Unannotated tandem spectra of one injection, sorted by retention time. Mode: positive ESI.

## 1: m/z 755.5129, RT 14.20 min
m/z: 108.0824 151.0969 166.0855 186.1165 203.0939 233.1695 235.1644 357.2170 365.2473 380.2433 409.2643 420.9273 429.1250 444.0910 473.3278 488.9820 489.3166 511.3375 525.3504 569.3670 620.3762 656.9370 664.7596 701.7910 702.1495 702.4554 706.4844 714.1503 715.7590 719.9058 731.1686 735.5091 742.7086 749.8144 752.1815 755.5128
RA: 0.07 0.08 0.08 0.08 0.07 0.10 0.07 0.07 0.08 0.07 0.07 0.07 0.07 0.07 0.07 0.07 0.07 0.08 0.08 0.08 0.08 0.07 0.07 0.07 0.13 0.07 0.07 0.07 0.08 0.08 0.07 0.07 0.09 0.07 0.09 1.00

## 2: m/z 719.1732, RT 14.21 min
m/z: 115.9679 175.1349 186.1193 224.1653 237.1613 273.1799 285.1779 306.2148 351.2314 373.2361 402.7614 432.2776 438.2841 460.2897 467.9396 523.6744 525.3609 526.3695 545.3632 547.3479 593.3782 605.3763 622.4279 634.0277 650.0687 681.7435 692.4534 699.2152 715.7628 716.0077 716.1451 716.4805 716.8105 717.1376 717.4926
RA: 0.40 0.47 0.59 0.47 0.38 0.41 0.46 0.42 0.72 0.38 0.63 0.41 0.38 0.54 0.52 0.39 0.43 0.40 0.41 0.57 0.39 0.47 0.41 0.40 0.42 0.39 0.45 0.47 0.40 0.38 0.72 1.00 0.90 0.67 0.46

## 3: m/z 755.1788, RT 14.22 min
m/z: 115.0801 117.0893 137.1081 144.0737 175.1295 201.1231 206.1401 215.1400 219.0665 227.9535 284.8057 313.1973 383.2598 389.2491 400.7870 430.7716 470.0127 482.8140 511.3229 554.3424 568.8543 569.8640 612.4162 612.9335 621.4326 678.1987 697.4647 701.8099 702.1453 706.1262 706.4896 709.4688 720.8246 724.6716 752.2307 755.1765
RA: 0.08 0.13 0.15 0.09 0.13 0.10 0.09 0.09 0.09 0.10 0.10 0.10 0.08 0.09 0.13 0.08 0.08 0.09 0.08 0.09 0.09 0.09 0.08 0.09 0.09 0.09 0.09 0.16 0.08 0.08 0.18 0.11 0.08 0.09 0.09 1.00

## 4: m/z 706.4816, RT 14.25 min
m/z: 117.0924 175.1322 186.1212 233.1751 234.1773 331.2057 371.2264 389.2470 409.2682 438.2857 439.2943 447.2856 448.2888 467.3063 467.8103 496.3265 506.3359 525.3588 554.8641 562.8791 563.3715 569.4519 583.4121 621.4100 678.4005 679.4588 687.4724 703.5122 703.7166 703.9430 703.9956 704.2229 704.4922 706.4803
RA: 0.03 0.03 0.03 0.05 0.03 0.05 0.03 0.03 0.04 0.05 0.03 0.03 0.03 0.04 0.03 0.03 0.04 0.04 0.03 0.03 0.03 0.03 0.03 0.03 0.03 0.03 0.04 0.03 0.06 0.04 0.02 0.06 0.02 1.00

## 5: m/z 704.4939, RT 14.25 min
m/z: 108.0844 175.1318 233.1753 331.1993 351.2253 381.2487 389.2523 400.2540 409.2661 438.2914 438.7923 447.2936 467.3068 496.3245 496.8219 505.3336 525.3447 563.3817 583.8931 621.4073 666.9210 675.9818 679.4572 687.9823 701.4772 701.8150 702.1458 702.4752
RA: 0.52 0.48 0.43 0.64 0.37 0.49 0.39 0.40 0.46 0.53 0.58 0.89 0.83 0.41 0.65 0.64 0.64 0.61 0.37 0.54 0.36 0.40 1.00 0.42 0.87 1.00 0.91 0.53

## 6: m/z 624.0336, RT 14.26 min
m/z: 125.9903 331.9522 373.9617 393.9723 413.9795 415.9732 455.9877 475.9940 477.9902 540.0085 541.0107 558.0170 622.0283 624.0399
RA: 0.02 0.02 0.02 0.05 0.03 0.02 0.04 0.03 0.05 0.12 0.02 0.08 1.00 0.05

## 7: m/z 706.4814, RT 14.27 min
m/z: 157.1219 175.1342 233.1782 244.1592 273.1938 313.2028 351.7222 371.2490 380.2474 380.7365 380.7664 389.2489 409.2699 438.2796 447.2937 467.3088 467.8080 495.8232 496.3351 496.8278 505.3268 516.3436 563.3762 660.7982 679.4617 703.4587 703.7222 704.2102 706.4803
RA: 0.02 0.02 0.02 0.03 0.02 0.02 0.02 0.02 0.03 0.02 0.03 0.02 0.02 0.05 0.04 0.06 0.02 0.02 0.05 0.02 0.02 0.03 0.03 0.02 0.02 0.02 0.02 0.02 1.00

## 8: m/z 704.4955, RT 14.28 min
m/z: 175.1298 186.1235 197.1142 380.2421 389.2489 409.2755 409.7646 430.2900 438.2857 438.7765 447.2953 448.2842 468.3179 496.3296 503.3182 505.3348 525.8456 563.3767 564.3807 583.4019 621.4084 677.4340 679.4438 701.4726 701.8095 702.1443 702.4705 702.8019
RA: 0.56 0.70 0.40 0.60 0.36 0.95 0.61 0.35 1.00 0.40 0.89 0.42 0.51 0.65 0.34 0.64 0.60 0.61 0.41 0.34 0.50 0.59 0.60 0.71 0.36 0.92 0.53 0.35

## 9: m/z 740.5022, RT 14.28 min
m/z: 108.0895 137.1032 165.0993 175.1351 208.1362 216.1363 273.1870 295.1954 309.2308 324.2155 335.2118 359.2091 380.9572 409.2666 410.2646 438.3340 445.1689 490.3158 498.6757 533.0701 547.8615 576.8990 633.4608 672.4154 672.6431 682.1168 682.7927 682.8291 686.8046 687.1335 687.7681 696.9742 699.4722 720.8123 734.5188 740.5001
RA: 0.08 0.08 0.10 0.13 0.08 0.09 0.16 0.08 0.09 0.09 0.08 0.08 0.08 0.09 0.08 0.08 0.09 0.08 0.10 0.08 0.16 0.12 0.10 0.10 0.09 0.08 0.08 0.10 0.25 0.12 0.09 0.08 0.08 0.13 0.08 1.00

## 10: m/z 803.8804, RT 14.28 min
m/z: 164.1596 380.2389 380.7397 406.8534 437.7259 447.3004 467.2947 504.3315 505.3294 507.3080 526.8530 554.3792 555.8721 562.3644 579.2197 612.4153 612.5188 623.4227 657.7730 706.1517 745.7318 746.1744 750.4775 750.5203 750.8492 751.1874 754.8410 755.2167 763.5160 774.8199 795.4985 795.5438 799.8651 800.0369 800.8447 803.8738
RA: 0.11 0.11 0.11 0.11 0.11 0.10 0.10 0.18 0.12 0.12 0.11 0.10 0.18 0.16 0.10 0.10 0.10 0.10 0.11 0.10 0.10 0.10 0.10 0.13 0.11 0.18 0.12 0.12 0.12 0.10 0.15 0.14 0.10 0.12 0.10 1.00

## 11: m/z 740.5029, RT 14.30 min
m/z: 101.0580 117.9026 118.0960 144.0736 175.1327 186.1285 249.2271 263.7730 332.2054 335.7187 342.3035 351.7200 379.2347 397.2445 402.2462 408.2518 409.2698 411.3217 431.2877 438.2760 447.2964 459.2918 545.3679 602.0483 613.4208 665.4469 666.8030 676.3391 682.0912 687.1204 696.6962 700.1886 716.1616 736.7432 737.9213 740.5031
RA: 0.10 0.11 0.09 0.09 0.11 0.18 0.09 0.13 0.10 0.12 0.09 0.09 0.10 0.10 0.10 0.10 0.09 0.09 0.17 0.10 0.09 0.09 0.10 0.09 0.09 0.09 0.09 0.09 0.09 0.21 0.10 0.10 0.12 0.10 0.09 1.00

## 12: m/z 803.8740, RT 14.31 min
m/z: 138.1072 157.1249 190.9132 246.9732 247.8372 254.9274 300.7888 323.1808 366.2328 379.2386 430.7093 465.2953 469.0506 496.3144 525.3469 526.3370 562.8840 607.7065 621.4105 634.0925 637.3541 662.4521 677.0121 687.1162 706.1257 734.6918 738.9921 750.5062 754.8578 756.8558 758.2408 762.7578 780.9094 799.5278 801.0914 803.8768
RA: 0.11 0.12 0.12 0.13 0.12 0.12 0.12 0.12 0.13 0.13 0.13 0.12 0.12 0.12 0.20 0.12 0.12 0.14 0.14 0.13 0.14 0.12 0.12 0.23 0.13 0.12 0.12 0.21 0.12 0.17 0.18 0.12 0.15 0.14 0.15 1.00

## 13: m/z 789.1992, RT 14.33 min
m/z: 157.0963 198.1159 222.8411 226.9521 257.0576 317.0099 317.1945 355.9052 409.7733 438.7861 447.3007 467.3066 473.9859 475.3031 475.8013 489.3251 534.3486 535.3336 559.3530 608.3887 628.4072 687.1215 703.4312 706.4854 731.1682 731.4727 734.8538 735.8263 751.0336 753.4792 757.4980 761.0493 765.5140 784.1831 787.0224 789.2011
RA: 0.13 0.12 0.13 0.12 0.12 0.12 0.12 0.12 0.12 0.13 0.13 0.14 0.13 0.13 0.15 0.15 0.12 0.13 0.12 0.14 0.13 0.13 0.14 0.13 0.17 0.13 0.12 0.19 0.29 0.13 0.12 0.14 0.20 0.14 0.12 1.00

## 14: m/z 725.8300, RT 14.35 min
m/z: 108.0864 115.0761 186.1231 284.8081 295.1818 301.8387 331.2357 380.2507 389.2494 409.7651 415.2462 430.2921 439.2013 483.3210 590.3951 642.4236 653.6708 661.4522 667.4369 667.6202 667.7944 668.0831 668.1365 690.9663 693.4587 701.4933 706.1575 706.3371 706.4869 706.8128 707.1371 711.7106 722.4802 723.7394 725.8230
RA: 0.07 0.07 0.07 0.08 0.07 0.09 0.10 0.07 0.15 0.07 0.09 0.13 0.15 0.08 0.07 0.07 0.07 0.10 0.09 0.08 0.11 0.08 0.15 0.09 0.07 0.08 0.23 0.08 0.19 0.18 0.14 0.08 0.08 0.07 1.00

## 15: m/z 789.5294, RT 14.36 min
m/z: 156.0963 184.0734 190.1220 250.1580 284.8148 285.8207 287.1472 304.8266 330.2060 330.2602 380.2507 388.2391 396.2296 403.2567 408.7545 409.2576 431.2877 453.1111 467.3151 489.3227 498.8181 575.6045 593.3777 627.4545 660.8752 682.7930 706.1414 706.4852 730.8129 735.8282 750.9805 751.4714 785.8591 787.7653 787.8391 789.5346
RA: 0.25 0.24 0.24 0.26 0.29 0.24 0.24 0.24 0.25 0.25 0.23 0.49 0.23 0.24 0.24 0.32 0.26 0.23 0.24 0.26 0.24 0.27 0.24 0.23 0.30 0.24 0.24 0.24 0.31 0.24 0.26 0.26 0.24 0.33 0.23 1.00

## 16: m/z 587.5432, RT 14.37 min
m/z: 90.9787 132.9797 145.1002 152.0033 152.9765 161.1367 187.0719 189.1299 231.0285 248.8628 249.0449 250.7186 285.8152 285.8771 286.8167 297.0208 297.0586 301.1683 303.9273 325.1085 352.8031 380.2430 391.7460 402.3264 417.2398 431.3868 445.0053 499.8543 507.9494 517.4532 521.9584 583.2311 584.5054 585.3959 585.4826 587.5475
RA: 0.04 0.05 0.04 0.04 0.04 0.05 0.03 0.05 0.04 0.04 0.05 0.05 0.04 0.05 0.04 0.03 0.04 0.04 0.04 0.04 0.04 0.05 0.04 0.04 0.03 0.03 0.05 0.04 0.05 0.04 0.05 0.03 0.04 0.04 0.03 1.00

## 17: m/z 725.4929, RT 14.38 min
m/z: 108.0844 166.1280 351.2369 371.7378 380.2332 400.2729 409.2696 430.2716 438.2974 447.2845 450.0239 495.3066 525.3538 525.8363 595.1195 603.4115 603.9103 621.4274 653.1775 667.4368 679.4925 682.1796 705.4489 706.1585 706.4732 706.7922 707.1547 711.5728 719.9825 721.8223 722.6473 725.4974
RA: 0.10 0.07 0.06 0.06 0.10 0.06 0.14 0.06 0.10 0.10 0.07 0.07 0.09 0.11 0.07 0.06 0.07 0.07 0.06 0.06 0.07 0.06 0.09 0.15 0.09 0.08 0.07 0.06 0.07 0.17 0.07 1.00

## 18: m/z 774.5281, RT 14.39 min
m/z: 157.1149 238.8221 259.1642 274.1914 333.2109 368.7356 380.2472 432.7604 448.2862 454.2817 539.6523 555.8425 612.9133 648.4152 706.4960 707.1415 707.4061 707.4719 716.8596 718.4857 720.8300 721.1618 721.8076 725.4855 730.4634 732.4764 735.2368 736.2542 736.5541 754.8407 770.3066 771.0459 771.8926 772.2023 772.5292 774.5259
RA: 0.08 0.08 0.07 0.07 0.08 0.09 0.08 0.07 0.08 0.07 0.08 0.09 0.08 0.08 0.08 0.07 0.09 0.07 0.08 0.08 0.07 0.20 0.07 0.16 0.08 0.07 0.07 0.09 0.07 0.08 0.10 0.07 0.09 0.13 0.08 1.00

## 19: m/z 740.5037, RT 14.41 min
m/z: 177.1146 215.1363 223.8107 291.2152 313.2076 342.2142 344.2198 373.2382 403.2767 408.2437 409.2447 409.2738 410.2667 431.2815 433.2656 438.2955 439.7897 460.2870 467.2982 489.3138 505.3700 518.3908 518.8304 525.8456 547.3616 576.8968 607.4024 686.7950 687.7894 696.2130 705.4753 720.8187 728.0985 737.1862 738.4703 740.5015
RA: 0.06 0.05 0.05 0.05 0.05 0.05 0.08 0.09 0.06 0.05 0.05 0.07 0.07 0.07 0.05 0.07 0.05 0.05 0.08 0.06 0.05 0.05 0.06 0.06 0.08 0.05 0.06 0.06 0.07 0.05 0.06 0.08 0.05 0.05 0.05 1.00

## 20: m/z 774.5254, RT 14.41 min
m/z: 117.0871 157.1025 157.1224 186.1285 273.1839 303.1749 308.1817 352.7882 372.7451 402.2702 424.2696 460.8200 472.8253 479.3215 496.8282 506.3405 522.6362 531.3422 548.2066 621.4114 663.4257 679.5020 680.8443 685.4578 714.4623 716.1510 716.4816 721.4814 722.1445 733.4570 737.4942 750.5007 754.1745 770.7433 773.0228 774.5237
RA: 0.08 0.09 0.08 0.09 0.09 0.09 0.08 0.08 0.09 0.08 0.09 0.09 0.09 0.09 0.09 0.08 0.08 0.08 0.08 0.08 0.09 0.08 0.08 0.08 0.08 0.08 0.15 0.08 0.08 0.08 0.10 0.08 0.08 0.09 0.09 1.00

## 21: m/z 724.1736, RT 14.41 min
m/z: 117.0942 175.1376 215.1481 274.6956 313.6881 322.2072 325.2198 331.1964 351.7200 380.2417 389.2502 409.7708 421.5111 438.2882 438.7888 447.2953 449.3067 467.3053 496.3342 496.8289 525.3617 553.3661 554.3675 554.8788 563.3699 621.4025 661.4518 667.8041 686.2055 720.4988 720.6264 720.8164 721.1509 721.4877
RA: 0.27 0.45 0.41 0.26 0.29 0.32 0.35 0.30 0.34 0.29 0.32 0.26 0.26 0.30 0.76 0.37 0.30 0.54 0.49 0.38 0.39 0.28 0.37 0.29 0.50 0.31 0.25 0.34 0.26 0.25 0.25 0.29 1.00 0.44

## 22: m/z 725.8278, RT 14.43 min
m/z: 157.1034 186.1241 244.1654 329.1832 371.2327 389.2473 409.2605 438.2820 438.7875 439.2804 447.2943 453.2931 496.3215 497.3235 505.3255 525.3461 554.3721 555.3671 563.3810 564.3793 583.8737 612.3985 667.7785 685.4232 692.9449 706.1542 707.9775 725.8264
RA: 0.05 0.05 0.04 0.03 0.04 0.05 0.09 0.04 0.05 0.04 0.04 0.03 0.04 0.04 0.06 0.04 0.05 0.03 0.04 0.04 0.03 0.04 0.05 0.04 0.03 0.04 0.05 1.00

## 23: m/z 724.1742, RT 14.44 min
m/z: 117.0895 175.1365 186.1241 233.1734 302.1983 380.2433 389.2486 409.7668 438.2905 439.3002 447.2902 448.2945 467.3064 495.3154 496.3259 496.8258 505.3363 525.3480 525.3898 554.3683 563.3806 667.4868 668.1172 707.0670 720.8122 721.1658 721.4736 721.4873
RA: 0.44 0.38 0.50 0.74 0.42 0.45 0.39 0.41 0.67 0.41 0.38 0.62 1.00 0.35 0.53 0.47 0.43 0.62 0.35 0.46 0.59 0.49 0.51 0.36 0.38 0.39 0.47 0.41

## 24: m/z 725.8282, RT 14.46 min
m/z: 117.0928 157.1204 165.0934 233.1763 371.2393 380.2434 400.2602 409.2744 409.7630 438.2843 438.7869 447.2910 448.2999 467.3105 467.8104 496.3341 496.8300 505.3345 524.8446 554.3746 561.3451 563.3752 603.4047 622.4252 670.4611 706.5550 706.9660 725.8257
RA: 0.03 0.04 0.04 0.03 0.03 0.06 0.04 0.03 0.06 0.04 0.04 0.07 0.03 0.03 0.03 0.04 0.04 0.03 0.03 0.04 0.03 0.03 0.03 0.04 0.03 0.03 0.04 1.00

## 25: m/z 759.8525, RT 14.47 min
m/z: 90.9843 157.1073 186.1256 208.1390 233.1739 238.9170 331.2105 380.2310 447.2973 461.7855 489.3171 496.3272 518.3540 525.3600 563.3793 582.9037 591.3815 611.4156 634.4125 660.1022 665.4526 701.4786 705.8129 706.4748 706.8154 707.1630 718.2249 720.1395 725.4955 738.4774 740.5122 740.8210 740.8698 756.4899 757.9824 759.8420
RA: 0.12 0.11 0.13 0.11 0.19 0.12 0.16 0.13 0.14 0.12 0.11 0.15 0.14 0.12 0.15 0.12 0.14 0.13 0.12 0.14 0.11 0.12 0.11 0.24 0.37 0.14 0.13 0.13 0.14 0.12 0.12 0.14 0.13 0.25 0.12 1.00

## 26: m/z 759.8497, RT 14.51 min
m/z: 190.8990 218.9179 224.1383 266.1866 273.6940 274.9067 284.8182 295.6984 313.1983 364.2512 371.7570 426.2519 438.2802 482.7437 496.3236 505.3334 514.2982 518.3184 547.3646 554.8388 583.8802 587.7097 701.8116 706.1423 706.4775 707.1317 707.9037 717.9576 718.4910 718.5444 720.1457 732.7404 744.4719 744.8575 750.7789 759.8472
RA: 0.10 0.06 0.06 0.06 0.06 0.06 0.06 0.06 0.07 0.06 0.07 0.06 0.09 0.06 0.07 0.09 0.07 0.06 0.06 0.06 0.07 0.06 0.08 0.06 0.09 0.10 0.07 0.06 0.06 0.06 0.06 0.06 0.06 0.06 0.06 1.00

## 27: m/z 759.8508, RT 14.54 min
m/z: 186.1252 197.1164 226.9498 273.1873 374.2440 431.2705 431.7510 437.2601 438.7805 460.3014 467.8060 475.6514 482.3024 497.3172 497.8455 505.3105 518.3350 546.3818 547.8714 563.3687 567.3745 576.3882 577.8799 605.3787 613.4211 679.4796 693.7999 703.1517 705.7823 706.4818 724.7999 735.8254 740.4993 754.6176 758.0074 759.8494
RA: 0.06 0.07 0.09 0.06 0.05 0.06 0.07 0.06 0.06 0.08 0.06 0.07 0.07 0.08 0.07 0.06 0.09 0.06 0.06 0.06 0.05 0.10 0.06 0.06 0.11 0.07 0.06 0.06 0.06 0.06 0.06 0.06 0.05 0.07 0.06 1.00

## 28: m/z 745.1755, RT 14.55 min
m/z: 162.0147 194.1276 250.0385 342.2226 350.2064 379.2447 447.3001 467.3024 467.8030 495.8182 496.3275 525.3417 526.3511 549.3398 554.3696 564.3631 583.3901 621.4215 622.4250 633.9424 641.4407 653.4117 686.8135 687.4482 711.2599 721.1558 725.5004 725.8185 725.8614 726.1573 726.4706 737.5035 742.5783 743.2319 743.2737 745.1755
RA: 0.05 0.06 0.05 0.06 0.06 0.06 0.10 0.06 0.09 0.06 0.09 0.09 0.05 0.08 0.05 0.05 0.08 0.07 0.06 0.06 0.05 0.05 0.06 0.05 0.06 0.09 0.17 0.22 0.07 0.14 0.08 0.06 0.06 0.06 0.05 1.00

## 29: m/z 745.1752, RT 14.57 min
m/z: 107.9728 157.1026 186.1231 215.1429 322.1943 351.7165 380.7363 389.2411 409.2566 409.7614 438.2889 438.7841 467.2927 474.2982 496.3325 496.8365 497.3165 503.3286 525.3425 525.8410 583.8998 612.9038 686.7964 687.4457 687.8107 711.7272 719.4520 725.5024 725.8440 726.1507 726.5062 728.9961 742.8171 743.0829 743.5042 745.1755
RA: 0.07 0.12 0.10 0.08 0.10 0.06 0.06 0.07 0.08 0.11 0.14 0.10 0.06 0.08 0.10 0.10 0.07 0.09 0.07 0.10 0.09 0.06 0.07 0.06 0.07 0.07 0.06 0.13 0.10 0.09 0.12 0.08 0.07 0.07 0.10 1.00

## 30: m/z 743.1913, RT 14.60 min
m/z: 117.0937 215.1474 229.1510 233.1760 244.1634 313.2002 371.2464 389.2503 409.2654 409.7762 438.2902 466.9930 467.3126 467.8066 496.3255 554.3755 563.3735 583.8890 584.5349 621.4075 675.4703 687.1424 690.8100 699.4678 705.2697 725.2235 725.8313 737.5137 738.5107 739.4688 740.1822 740.2587 740.5123 740.8358 741.1979 741.5289
RA: 0.45 0.46 0.40 0.62 0.93 0.58 0.55 0.62 1.00 0.48 0.56 0.48 0.62 0.60 0.85 0.70 0.44 0.53 0.43 0.49 0.42 0.69 0.41 0.41 0.41 0.63 0.56 0.66 0.41 0.48 0.47 0.41 0.61 0.50 0.61 0.55

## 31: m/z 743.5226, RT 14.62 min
m/z: 117.0911 157.0985 351.2182 380.2444 390.2505 409.2626 438.2881 439.2948 447.2939 466.2939 467.3075 467.7952 496.3207 505.3249 525.3527 525.8437 526.3625 554.3641 554.8616 563.3755 583.4191 671.0957 679.4551 680.4609 686.7943 700.2095 737.0509 737.4992 740.1632 740.4918 740.8177 741.1634
RA: 0.75 0.59 0.49 0.52 0.67 0.86 0.58 0.42 0.49 0.62 0.72 0.65 1.00 0.52 0.52 0.67 0.41 0.96 0.59 0.62 0.59 0.41 0.63 0.56 0.67 0.50 0.42 0.70 0.55 0.93 0.97 0.48

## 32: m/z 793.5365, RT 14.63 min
m/z: 157.0500 194.1247 204.8021 209.2461 219.1369 267.9070 303.1748 389.2498 393.2601 448.3113 460.9993 463.8239 483.3165 488.3437 489.3161 489.9634 518.3454 528.7048 554.3699 560.3558 582.8946 598.3913 613.9285 713.6764 714.9742 732.7455 734.7240 735.4927 736.1752 748.7678 754.4888 755.0272 769.8148 773.0153 790.5491 793.5305
RA: 0.13 0.13 0.13 0.12 0.14 0.15 0.14 0.11 0.12 0.11 0.11 0.13 0.11 0.14 0.11 0.11 0.13 0.11 0.11 0.13 0.12 0.12 0.11 0.11 0.12 0.13 0.11 0.11 0.12 0.16 0.11 0.12 0.12 0.11 0.12 1.00

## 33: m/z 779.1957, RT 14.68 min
m/z: 95.0827 115.0779 132.9890 133.0785 193.2080 208.1335 216.9301 224.1384 273.1675 312.1778 337.2776 350.2212 380.7517 402.2503 410.7730 458.8154 468.2968 487.8826 547.3615 679.4587 696.7122 721.8456 722.4816 725.4822 725.8209 726.1605 735.4906 739.9880 740.3400 745.1836 759.8485 760.2068 764.9966 776.2443 776.5222 779.1935
RA: 0.16 0.13 0.13 0.12 0.12 0.12 0.12 0.14 0.13 0.13 0.15 0.13 0.13 0.13 0.14 0.14 0.13 0.12 0.20 0.14 0.14 0.14 0.12 0.35 0.18 0.57 0.14 0.14 0.12 0.12 0.14 0.18 0.13 0.13 0.12 1.00

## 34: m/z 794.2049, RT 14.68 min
m/z: 175.1313 186.1204 211.0580 226.9503 266.1736 290.1125 367.2238 374.2439 380.2548 387.1079 415.7656 453.2935 468.3054 496.3279 496.8157 516.3358 541.3412 553.3585 626.4183 626.8268 654.4294 679.4794 688.9435 723.1451 736.1600 740.3996 744.8334 745.1510 745.4807 745.5341 769.2079 769.8317 784.1944 791.2050 791.5515 794.2046
RA: 0.20 0.21 0.23 0.19 0.26 0.23 0.25 0.20 0.25 0.20 0.22 0.21 0.21 0.20 0.19 0.25 0.19 0.20 0.23 0.21 0.22 0.20 0.23 0.19 0.40 0.20 0.21 0.20 0.46 0.23 0.19 0.21 0.21 0.23 0.20 1.00

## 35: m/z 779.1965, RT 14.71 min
m/z: 179.1147 215.1382 268.8266 273.1939 284.8184 313.2091 335.2559 338.7963 446.9264 460.7972 468.3141 489.3165 505.3309 506.3498 519.6788 525.8536 545.3505 555.3690 576.8618 694.2613 721.3964 721.4934 725.4828 725.8304 743.9402 743.9946 753.8416 757.9892 758.9977 759.8513 760.2195 774.3168 775.5120 775.8751 776.7499 779.1990
RA: 0.10 0.13 0.08 0.08 0.09 0.08 0.09 0.09 0.09 0.09 0.09 0.09 0.11 0.08 0.08 0.09 0.08 0.09 0.09 0.10 0.09 0.09 0.15 0.21 0.10 0.08 0.09 0.08 0.09 0.29 0.09 0.09 0.10 0.09 0.12 1.00

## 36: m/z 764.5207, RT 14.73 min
m/z: 115.0737 175.1302 186.1204 238.1153 273.1050 285.7999 331.2231 351.2319 371.2469 380.7594 422.7911 438.2844 447.2820 448.3073 467.3204 473.3406 487.3065 495.8136 496.3335 511.3282 533.6680 649.7133 690.9770 721.8291 721.9371 722.0216 725.4857 725.6251 744.8381 745.1689 745.5117 754.8908 758.8823 761.1098 762.2632 764.5244
RA: 0.11 0.11 0.11 0.14 0.12 0.11 0.11 0.11 0.14 0.14 0.13 0.12 0.17 0.11 0.11 0.13 0.11 0.11 0.18 0.12 0.12 0.13 0.11 0.11 0.12 0.12 0.11 0.13 0.24 0.21 0.21 0.13 0.15 0.11 0.11 1.00

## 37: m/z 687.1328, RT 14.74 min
m/z: 107.9668 156.0118 158.9740 159.1296 170.1133 186.1255 190.8995 302.2296 302.7904 351.2193 351.7259 374.7330 395.2361 409.2682 414.0953 434.8911 439.2804 465.9525 468.2666 476.2982 552.2167 554.3796 554.8846 663.4155 667.1012 670.4042 684.9700 685.2346 685.4359 687.1319
RA: 0.08 0.08 0.09 0.08 0.06 0.07 0.18 0.06 0.07 0.08 0.07 0.09 0.06 0.08 0.07 0.08 0.08 0.06 0.09 0.08 0.07 0.07 0.07 0.08 0.08 0.07 0.08 0.06 1.00 0.48

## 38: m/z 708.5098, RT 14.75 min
m/z: 107.9706 205.9942 206.8893 233.1831 244.1695 353.2445 383.1394 408.7587 439.2033 440.2111 441.2120 469.7924 495.1978 495.2639 496.2657 497.2720 551.3260 552.3346 553.3431 563.3676 607.3885 608.3912 609.3926 663.4499 664.4540 665.4602 666.4603 672.6487 688.7084 689.1837 705.1266 705.3947 706.1372 706.4744 706.8060 708.5003
RA: 0.04 0.04 0.04 0.04 0.04 0.04 0.09 0.04 0.11 0.10 0.07 0.04 0.04 0.70 0.24 0.07 0.88 0.24 0.09 0.05 1.00 0.24 0.10 0.67 0.22 0.08 0.09 0.04 0.04 0.04 0.04 0.05 0.12 0.22 0.22 0.09

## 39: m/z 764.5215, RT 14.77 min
m/z: 101.0718 186.1228 197.1171 219.0870 293.1714 302.8216 322.2084 389.2551 403.2208 409.7531 438.2893 467.3081 480.3112 495.2864 496.3234 496.8247 555.3781 555.8566 569.3192 583.3800 640.4379 679.4580 699.4885 706.4699 707.1204 722.5030 725.2117 737.4969 739.8191 744.8337 745.1722 745.4999 747.9133 749.6723 761.5364 764.5252
RA: 0.07 0.05 0.05 0.05 0.05 0.05 0.05 0.07 0.05 0.05 0.05 0.06 0.05 0.05 0.05 0.07 0.06 0.06 0.05 0.05 0.05 0.05 0.05 0.06 0.05 0.06 0.05 0.06 0.05 0.08 0.21 0.05 0.06 0.06 0.06 1.00

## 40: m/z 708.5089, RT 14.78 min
m/z: 172.9702 181.9545 224.0609 251.0560 416.0700 429.2773 439.2059 440.2073 455.2744 475.5644 495.2630 496.2720 497.2776 551.3278 552.3320 553.3284 554.3309 565.1055 589.4071 607.3881 607.4847 608.3931 609.3973 634.4133 663.4537 663.6975 664.4565 665.4593 671.6838 684.2601 686.8033 692.6625 703.9332 706.1485 706.4806 706.8078
RA: 0.04 0.04 0.04 0.04 0.04 0.04 0.26 0.05 0.04 0.04 0.55 0.26 0.10 0.58 0.22 0.05 0.04 0.04 0.04 1.00 0.05 0.24 0.10 0.04 0.45 0.04 0.26 0.05 0.05 0.04 0.04 0.04 0.04 0.16 0.26 0.09

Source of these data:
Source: Homo sapiens
Mass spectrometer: maXis
Material: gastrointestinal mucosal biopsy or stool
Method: aqueous extract, maXis
Title: Human dataset
